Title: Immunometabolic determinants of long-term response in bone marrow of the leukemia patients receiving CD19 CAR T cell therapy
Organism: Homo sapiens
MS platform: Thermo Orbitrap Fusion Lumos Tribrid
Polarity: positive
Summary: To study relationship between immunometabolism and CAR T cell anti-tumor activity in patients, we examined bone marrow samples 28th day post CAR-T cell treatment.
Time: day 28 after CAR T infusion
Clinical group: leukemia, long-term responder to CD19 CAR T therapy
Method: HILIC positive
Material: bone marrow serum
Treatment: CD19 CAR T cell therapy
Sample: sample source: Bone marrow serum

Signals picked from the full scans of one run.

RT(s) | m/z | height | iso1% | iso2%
54 | 249.059 | 3.8e5 | - | -
54 | 282.051 | 2.5e5 | - | -
54 | 285.242 | 2.4e5 | - | -
54 | 250.038 | 2.0e5 | - | -
55 | 445.368 | 1.7e6 | - | -
55 | 332.872 | 1.2e6 | - | -
55 | 297.083 | 1.1e6 | - | -
55 | 447.383 | 1.1e6 | 30 | -
55 | 416.365 | 1.1e6 | - | -
55 | 431.352 | 8.4e5 | 25 | -
55 | 484.254 | 6.7e5 | - | -
55 | 165.113 | 4.3e5 | - | -
55 | 531.274 | 3.4e5 | - | -
55 | 353.324 | 1.7e5 | - | -
55 | 531.408 | 1.7e5 | - | -
55 | 357.215 | 1.9e6 | 37 | -
55 | 74.096 | 1.5e6 | - | -
55 | 102.128 | 8.4e5 | - | -
55 | 312.326 | 7.3e5 | - | -
55 | 566.411 | 7.0e5 | - | -
55 | 375.238 | 6.2e5 | - | -
55 | 149.023 | 5.1e5 | - | -
55 | 476.359 | 4.7e5 | - | -
55 | 395.206 | 3.2e5 | - | -
55 | 388.233 | 3.1e5 | - | -
55 | 305.269 | 2.8e5 | - | -
55 | 433.367 | 2.6e5 | - | -
55 | 575.255 | 2.5e5 | - | -
55 | 287.110 | 2.1e5 | - | -
55 | 109.065 | 2.1e5 | - | -
55 | 468.389 | 1.8e5 | - | -
56 | 284.295 | 1.8e6 | - | -
56 | 330.264 | 1.3e6 | - | -
56 | 295.227 | 1.3e6 | - | -
56 | 296.295 | 1.1e6 | - | -
56 | 583.414 | 9.5e5 | - | -
56 | 427.357 | 7.7e5 | - | -
56 | 584.419 | 7.0e5 | - | -
56 | 428.364 | 7.0e5 | - | -
56 | 236.201 | 6.4e5 | - | -
56 | 460.203 | 5.3e5 | - | -
56 | 567.417 | 4.6e5 | - | -
56 | 312.115 | 4.4e5 | - | -
56 | 427.167 | 4.2e5 | - | -
56 | 147.080 | 3.9e5 | - | -
56 | 490.371 | 3.7e5 | - | -
56 | 325.237 | 3.2e5 | - | -
56 | 299.162 | 3.0e5 | - | -
56 | 363.310 | 2.6e5 | - | -
56 | 115.075 | 2.1e5 | - | -
56 | 305.248 | 1.9e5 | - | -
56 | 310.201 | 1.8e5 | - | -
56 | 165.091 | 7.2e5 | - | -
56 | 144.982 | 6.2e5 | - | -
56 | 105.070 | 4.6e5 | - | -
56 | 156.113 | 4.3e5 | - | -
56 | 127.112 | 3.4e5 | - | -
56 | 344.226 | 3.2e5 | - | -
56 | 115.054 | 2.0e5 | - | -
56 | 300.202 | 1.9e5 | - | -
56 | 202.180 | 1.7e5 | - | -
56 | 237.185 | 1.6e5 | - | -
57 | 244.191 | 1.3e6 | - | -
57 | 556.442 | 9.4e5 | - | -
57 | 229.144 | 7.7e5 | - | -
57 | 208.170 | 6.3e5 | - | -
57 | 173.133 | 4.0e5 | - | -
57 | 198.185 | 3.9e5 | - | -
57 | 99.080 | 3.4e5 | - | -
57 | 319.284 | 3.1e5 | - | -
58 | 468.353 | 1.5e6 | - | -
58 | 401.342 | 1.4e6 | - | -
58 | 440.189 | 1.3e6 | - | -
58 | 398.241 | 9.3e5 | - | -
58 | 109.531 | 1.8e6 | - | -
58 | 512.379 | 1.7e6 | - | -
58 | 394.352 | 1.4e6 | - | -
58 | 381.298 | 1.3e6 | - | -
58 | 491.374 | 1.3e6 | - | -
58 | 333.206 | 9.9e5 | - | -
58 | 213.048 | 8.9e5 | - | -
58 | 435.384 | 6.7e5 | - | -
58 | 354.337 | 6.0e5 | - | -
58 | 377.326 | 5.8e5 | - | -
59 | 352.321 | 1.1e6 | - | -
59 | 256.263 | 6.9e5 | - | -
59 | 80.131 | 5.4e5 | - | -
59 | 147.117 | 3.2e5 | - | -
59 | 87.044 | 2.7e5 | - | -
59 | 382.280 | 1.8e6 | - | -
59 | 247.242 | 1.6e6 | - | -
59 | 383.316 | 1.3e6 | - | -
59 | 438.379 | 1.2e6 | - | -
60 | 423.384 | 1.6e6 | - | -
60 | 336.326 | 1.5e6 | - | -
60 | 520.378 | 1.1e6 | - | -
60 | 126.136 | 1.0e6 | - | -
60 | 659.480 | 1.6e6 | - | -
60 | 91.054 | 1.5e6 | - | -
60 | 439.326 | 1.2e6 | - | -
60 | 354.272 | 1.1e6 | - | -
61 | 351.253 | 1.7e6 | - | -
62 | 107.086 | 1.8e6 | - | -
62 | 105.070 | 1.7e6 | - | -
62 | 505.425 | 1.6e6 | - | -
63 | 80.049 | 1.5e6 | - | -
63 | 591.461 | 1.3e6 | - | -
63 | 456.317 | 1.5e6 | - | -
65 | 234.684 | 1.7e6 | - | -
66 | 104.526 | 1.1e6 | - | -
68 | 80.131 | 6.6e5 | - | -
68 | 733.556 | 8.5e5 | - | -
69 | 356.264 | 1.1e6 | - | -
69 | 293.233 | 6.3e5 | - | -
70 | 488.343 | 1.4e6 | - | -
70 | 426.358 | 1.2e6 | - | -
70 | 369.248 | 1.0e6 | - | -
70 | 474.327 | 1.4e6 | - | -
70 | 223.155 | 7.7e5 | - | -
71 | 311.206 | 1.4e6 | - | -
71 | 424.342 | 1.4e6 | - | -
71 | 284.207 | 8.9e5 | - | -
71 | 731.541 | 5.2e5 | - | -
71 | 98.984 | 6.1e5 | - | -
72 | 416.285 | 1.9e6 | - | -
72 | 480.345 | 1.1e6 | - | -
72 | 460.311 | 1.0e6 | - | -
72 | 570.355 | 7.5e5 | - | -
72 | 400.342 | 7.5e5 | - | -
72 | 548.369 | 5.5e5 | - | -
72 | 328.233 | 1.8e6 | - | -
72 | 74.096 | 1.6e6 | - | -
72 | 510.355 | 1.3e6 | - | -
72 | 568.340 | 1.2e6 | - | -
72 | 102.128 | 1.1e6 | - | -
72 | 689.559 | 7.1e5 | - | -
72 | 500.361 | 4.5e5 | - | -
74 | 256.851 | 7.0e5 | - | -
74 | 485.356 | 6.7e5 | - | -
74 | 146.980 | 4.3e5 | - | -
74 | 104.992 | 2.8e5 | - | -
74 | 573.408 | 1.1e6 | - | -
74 | 602.429 | 8.1e5 | - | -
74 | 631.450 | 4.1e5 | - | -
74 | 768.590 | 2.6e5 | - | -
75 | 238.144 | 1.5e6 | - | -
75 | 384.772 | 8.1e5 | 41 | -
75 | 551.395 | 7.5e5 | 58 | -
75 | 595.422 | 4.6e5 | 87 | -
75 | 439.122 | 4.6e5 | - | -
75 | 522.375 | 4.5e5 | 81 | -
75 | 442.319 | 4.0e5 | - | -
75 | 529.382 | 3.7e5 | - | -
75 | 536.390 | 3.3e5 | - | -
75 | 573.910 | 3.3e5 | - | -
75 | 238.191 | 2.6e5 | - | -
75 | 502.358 | 6.9e5 | - | -
75 | 624.442 | 4.8e5 | 88 | -
75 | 471.339 | 4.0e5 | - | -
75 | 587.424 | 2.7e5 | - | -
75 | 653.966 | 2.3e5 | - | -
76 | 544.387 | 6.5e5 | 81 | -
76 | 646.455 | 4.9e5 | - | -
76 | 697.489 | 4.4e5 | 74 | -
76 | 298.222 | 3.8e5 | - | -
76 | 507.368 | 2.8e5 | - | -
76 | 618.437 | 2.3e5 | - | -
76 | 400.291 | 1.6e6 | - | -
76 | 493.353 | 5.3e5 | - | -
76 | 566.400 | 4.9e5 | 84 | -
76 | 298.086 | 4.3e5 | - | -
76 | 604.426 | 3.2e5 | - | -
76 | 558.401 | 3.2e5 | - | -
76 | 537.881 | 3.0e5 | - | -
76 | 727.012 | 2.8e5 | - | -
76 | 251.185 | 2.1e5 | - | -
76 | 781.555 | 1.9e5 | - | -
77 | 445.177 | 9.1e5 | - | -
77 | 464.332 | 6.0e5 | - | -
77 | 663.453 | 5.9e5 | - | -
77 | 199.169 | 5.0e5 | - | -
77 | 181.159 | 4.5e5 | - | -
77 | 163.148 | 4.0e5 | - | -
77 | 383.264 | 2.6e5 | - | -
77 | 770.536 | 2.3e5 | - | -
77 | 106.086 | 2.3e5 | - | -
77 | 120.081 | 1.9e5 | - | -
78 | 546.384 | 5.2e5 | - | -
78 | 118.086 | 3.6e5 | - | -
78 | 336.326 | 3.4e5 | - | -
78 | 217.105 | 2.3e5 | - | -
78 | 287.110 | 1.9e5 | - | -
78 | 361.222 | 6.3e5 | - | -
78 | 383.204 | 4.8e5 | - | -
78 | 352.306 | 2.9e5 | - | -
78 | 211.123 | 2.4e5 | - | -
78 | 135.044 | 2.4e5 | - | -
79 | 342.249 | 1.7e6 | 18 | -
79 | 444.317 | 1.5e6 | 23 | -
79 | 133.076 | 9.5e5 | - | -
79 | 295.108 | 7.8e5 | - | -
79 | 271.144 | 6.2e5 | - | -
79 | 617.435 | 5.9e5 | 70 | -
79 | 416.228 | 4.5e5 | - | -
79 | 264.176 | 4.0e5 | - | -
79 | 138.074 | 3.2e5 | - | -
79 | 720.005 | 3.2e5 | - | -
79 | 274.274 | 3.0e5 | - | -
79 | 575.255 | 2.6e5 | - | -
79 | 690.984 | 2.2e5 | - | -
79 | 156.068 | 2.1e5 | - | -
79 | 234.150 | 2.1e5 | - | -
79 | 325.222 | 1.3e6 | - | -
79 | 592.494 | 5.4e5 | - | -
79 | 741.514 | 3.8e5 | 85 | -
79 | 446.181 | 3.4e5 | - | -
79 | 534.378 | 3.3e5 | 103 | -
79 | 594.508 | 3.1e5 | - | -
79 | 322.295 | 2.6e5 | - | -
79 | 558.458 | 2.6e5 | - | -
79 | 116.071 | 2.0e5 | - | -
80 | 317.269 | 1.2e6 | 24 | -
80 | 486.345 | 6.6e5 | 56 | -
80 | 356.168 | 5.4e5 | - | -
80 | 568.400 | 4.9e5 | 85 | -
80 | 313.274 | 4.3e5 | - | -
80 | 193.159 | 3.0e5 | - | -
80 | 256.176 | 2.6e5 | - | -
80 | 554.059 | 2.6e5 | - | -
80 | 301.118 | 2.4e5 | - | -
80 | 179.128 | 2.1e5 | - | -
80 | 114.091 | 1.7e6 | - | -
80 | 588.414 | 6.9e5 | - | -
80 | 610.427 | 5.2e5 | - | -
80 | 209.154 | 5.1e5 | - | -
80 | 293.211 | 5.1e5 | - | -
80 | 639.447 | 4.7e5 | 86 | -
80 | 147.080 | 3.9e5 | - | -
80 | 619.490 | 3.6e5 | - | -
80 | 171.109 | 3.2e5 | - | -
80 | 533.455 | 3.1e5 | - | -
80 | 295.138 | 2.8e5 | - | -
80 | 135.117 | 2.7e5 | - | -
80 | 355.232 | 2.1e5 | - | -
81 | 435.347 | 1.7e6 | 38 | -
81 | 559.472 | 1.6e6 | 39 | -
81 | 612.519 | 1.5e6 | 37 | -
81 | 253.253 | 1.5e6 | - | -
81 | 391.357 | 1.5e6 | 24 | -
81 | 118.065 | 1.3e6 | - | -
81 | 245.226 | 1.2e6 | - | -
81 | 597.508 | 1.1e6 | 44 | -
81 | 109.101 | 9.4e5 | - | -
81 | 258.091 | 9.4e5 | - | -
81 | 561.486 | 9.1e5 | 40 | -
81 | 557.456 | 7.7e5 | - | -
81 | 573.451 | 6.7e5 | - | -
81 | 346.222 | 5.9e5 | - | -
81 | 380.168 | 5.8e5 | - | -
81 | 105.070 | 5.7e5 | - | -
81 | 457.324 | 5.5e5 | 40 | -
81 | 547.435 | 5.4e5 | - | -
81 | 80.049 | 5.4e5 | - | -
81 | 537.380 | 5.1e5 | - | -
81 | 264.143 | 4.6e5 | - | -
81 | 583.076 | 4.5e5 | - | -
81 | 389.341 | 4.5e5 | - | -
81 | 505.425 | 4.5e5 | 54 | -
81 | 179.143 | 4.4e5 | - | -
81 | 121.101 | 4.1e5 | - | -
81 | 123.117 | 4.0e5 | - | -
81 | 119.086 | 3.9e5 | - | -
81 | 107.086 | 3.8e5 | - | -
81 | 484.400 | 3.7e5 | - | -
81 | 151.112 | 3.6e5 | - | -
81 | 429.336 | 3.6e5 | - | -
81 | 661.460 | 3.3e5 | - | -
81 | 93.070 | 3.3e5 | - | -
81 | 133.101 | 3.2e5 | - | -
81 | 508.860 | 3.1e5 | - | -
81 | 529.424 | 2.9e5 | - | -
81 | 79.042 | 2.9e5 | - | -
81 | 172.133 | 2.9e5 | - | -
81 | 265.216 | 2.8e5 | - | -
81 | 413.342 | 2.7e5 | - | -
81 | 531.441 | 2.4e5 | - | -
81 | 137.096 | 2.4e5 | - | -
81 | 130.086 | 1.7e5 | - | -
82 | 433.367 | 1.8e6 | - | -
82 | 467.373 | 1.6e6 | 26 | -
82 | 277.216 | 1.5e6 | 17 | -
82 | 488.342 | 1.5e6 | - | -
82 | 405.373 | 1.4e6 | 34 | -
82 | 579.497 | 1.4e6 | 44 | -
82 | 519.404 | 1.2e6 | - | -
82 | 614.535 | 1.1e6 | 43 | -
82 | 95.086 | 1.1e6 | - | -
82 | 415.357 | 1.1e6 | - | -
82 | 449.362 | 1.0e6 | 24 | -
82 | 295.227 | 9.5e5 | - | -
82 | 403.357 | 9.3e5 | 40 | -
82 | 491.373 | 7.7e5 | - | -
82 | 610.504 | 7.2e5 | - | -
82 | 431.352 | 7.0e5 | - | -
82 | 559.392 | 6.9e5 | 41 | -
82 | 591.461 | 6.5e5 | - | -
82 | 484.254 | 5.7e5 | - | -
82 | 419.352 | 5.6e5 | - | -
82 | 549.053 | 5.4e5 | - | -
82 | 590.411 | 4.9e5 | - | -
82 | 475.378 | 4.9e5 | 36 | -
82 | 261.221 | 4.8e5 | - | -
82 | 690.479 | 4.6e5 | - | -
82 | 291.232 | 4.4e5 | - | -
82 | 734.507 | 4.4e5 | 65 | -
82 | 617.475 | 4.1e5 | - | -
82 | 421.368 | 3.8e5 | - | -
82 | 463.378 | 3.4e5 | - | -
82 | 173.132 | 3.3e5 | - | -
82 | 536.430 | 3.1e5 | - | -
82 | 433.331 | 3.1e5 | - | -
82 | 193.095 | 2.7e5 | - | -
82 | 165.127 | 2.5e5 | - | -
82 | 712.495 | 2.4e5 | - | -
82 | 297.243 | 1.9e6 | 20 | -
82 | 253.165 | 1.6e6 | - | -
82 | 251.201 | 1.6e6 | - | -
82 | 207.174 | 1.1e6 | - | -
82 | 225.185 | 9.8e5 | - | -
82 | 447.347 | 9.5e5 | 44 | -
82 | 81.070 | 7.3e5 | - | -
82 | 421.331 | 6.8e5 | - | -
82 | 439.342 | 6.2e5 | - | -
82 | 493.388 | 6.2e5 | - | -
82 | 315.253 | 6.1e5 | - | -
82 | 564.062 | 4.2e5 | - | -
82 | 549.451 | 4.1e5 | 55 | -
82 | 377.341 | 3.9e5 | - | -
82 | 161.132 | 3.7e5 | - | -
82 | 270.191 | 3.5e5 | - | -
82 | 683.472 | 2.8e5 | - | -
82 | 293.248 | 2.8e5 | - | -
82 | 147.117 | 2.8e5 | - | -
83 | 91.054 | 1.2e6 | - | -
83 | 465.357 | 1.2e6 | 43 | -
83 | 593.477 | 9.6e5 | 52 | -
83 | 223.169 | 8.4e5 | - | -
83 | 431.315 | 7.9e5 | - | -
83 | 501.394 | 6.9e5 | 47 | -
83 | 517.388 | 6.7e5 | - | -
83 | 428.304 | 6.3e5 | - | -
83 | 189.164 | 6.1e5 | - | -
83 | 369.248 | 5.2e5 | - | -
83 | 578.404 | 4.6e5 | - | -
83 | 551.466 | 3.9e5 | - | -
83 | 598.085 | 3.8e5 | - | -
83 | 567.461 | 3.8e5 | - | -
83 | 401.341 | 3.2e5 | - | -
83 | 482.384 | 3.2e5 | - | -
83 | 453.357 | 3.1e5 | - | -
83 | 106.065 | 2.8e5 | - | -
83 | 417.336 | 2.7e5 | - | -
83 | 407.316 | 2.7e5 | - | -
83 | 479.337 | 1.1e6 | 42 | -
83 | 530.372 | 9.3e5 | 44 | -
83 | 463.342 | 8.2e5 | - | -
83 | 535.399 | 6.5e5 | - | -
83 | 581.406 | 6.5e5 | 50 | -
83 | 705.487 | 6.1e5 | 43 | -
83 | 520.407 | 5.2e5 | - | -
83 | 632.439 | 5.0e5 | - | -
83 | 477.393 | 4.2e5 | - | -
83 | 243.183 | 4.1e5 | - | -
83 | 445.332 | 4.1e5 | - | -
83 | 634.437 | 3.9e5 | - | -
83 | 510.356 | 3.3e5 | - | -
83 | 654.453 | 3.3e5 | - | -
83 | 583.410 | 3.2e5 | - | -
83 | 212.164 | 2.9e5 | - | -
84 | 532.369 | 1.6e6 | - | -
84 | 149.096 | 1.6e6 | - | -
84 | 81.045 | 5.6e5 | - | -
84 | 166.097 | 5.3e5 | - | -
84 | 311.186 | 4.9e5 | - | -
84 | 495.404 | 4.5e5 | - | -
84 | 451.342 | 3.8e5 | - | -
84 | 280.154 | 3.7e5 | - | -
84 | 438.379 | 3.2e5 | - | -
84 | 483.367 | 3.1e5 | - | -
84 | 499.378 | 2.6e5 | - | -
84 | 503.409 | 1.1e6 | 35 | -
84 | 501.351 | 1.1e6 | 56 | -
84 | 450.317 | 1.1e6 | - | -
84 | 539.431 | 1.0e6 | 46 | -
84 | 552.385 | 9.2e5 | - | -
84 | 537.414 | 5.3e5 | - | -
84 | 646.452 | 4.2e5 | - | -
84 | 676.968 | 3.3e5 | - | -
84 | 608.089 | 3.2e5 | - | -
84 | 207.124 | 2.6e5 | - | -
